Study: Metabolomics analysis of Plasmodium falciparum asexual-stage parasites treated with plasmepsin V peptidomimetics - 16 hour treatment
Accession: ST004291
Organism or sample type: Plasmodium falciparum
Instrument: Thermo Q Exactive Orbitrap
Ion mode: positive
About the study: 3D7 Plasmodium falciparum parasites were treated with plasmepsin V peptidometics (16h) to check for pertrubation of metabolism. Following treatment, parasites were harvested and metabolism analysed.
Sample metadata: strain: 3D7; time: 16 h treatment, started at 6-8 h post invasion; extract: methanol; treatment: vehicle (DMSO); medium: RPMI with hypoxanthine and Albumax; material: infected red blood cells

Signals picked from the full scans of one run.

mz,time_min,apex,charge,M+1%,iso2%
131.118,12.18,5.2e4,-,-,-
85.064,12.18,4.6e4,-,-,-
216.123,12.20,1.6e5,-,-,-
223.019,12.20,9.7e4,-,-,-
199.060,12.20,7.3e4,-,-,-
161.044,12.20,6.7e4,-,-,-
212.012,12.20,4.0e4,-,-,-
177.091,12.20,3.7e4,-,-,-
280.112,12.22,6.3e4,-,-,-
112.087,12.22,5.6e4,-,-,-
88.076,12.23,6.5e4,-,-,-
189.123,12.25,8.8e4,-,-,-
362.101,12.25,6.1e4,-,-,-
213.177,12.25,5.2e4,-,-,-
246.090,12.26,1.1e5,-,-,-
147.113,12.26,7.9e4,-,-,-
114.091,12.26,7.8e4,-,-,-
176.092,12.26,6.6e4,-,-,-
732.240,12.26,5.8e4,-,-,-
337.160,12.28,1.4e5,-,-,-
265.998,12.28,9.4e4,-,-,-
462.348,12.28,8.5e4,-,-,-
116.086,12.30,3.2e5,-,-,-
116.064,12.30,2.9e5,-,-,-
300.098,12.30,2.3e5,-,-,-
117.068,12.30,2.0e5,-,-,-
200.027,12.30,1.7e5,-,-,-
160.034,12.30,1.2e5,-,-,-
154.026,12.30,5.1e4,-,-,-
279.120,12.31,1.7e5,-,-,-
407.165,12.31,1.1e5,-,-,-
731.239,12.31,1.0e5,-,-,-
222.112,12.31,8.3e4,-,-,-
308.885,12.31,4.7e4,-,-,-
232.128,12.31,3.4e4,-,-,-
231.134,12.33,3.1e5,-,-,-
336.066,12.33,1.2e5,-,-,-
281.113,12.33,9.4e4,-,-,-
340.203,12.33,7.7e4,-,-,-
342.238,12.34,1.2e5,-,-,-
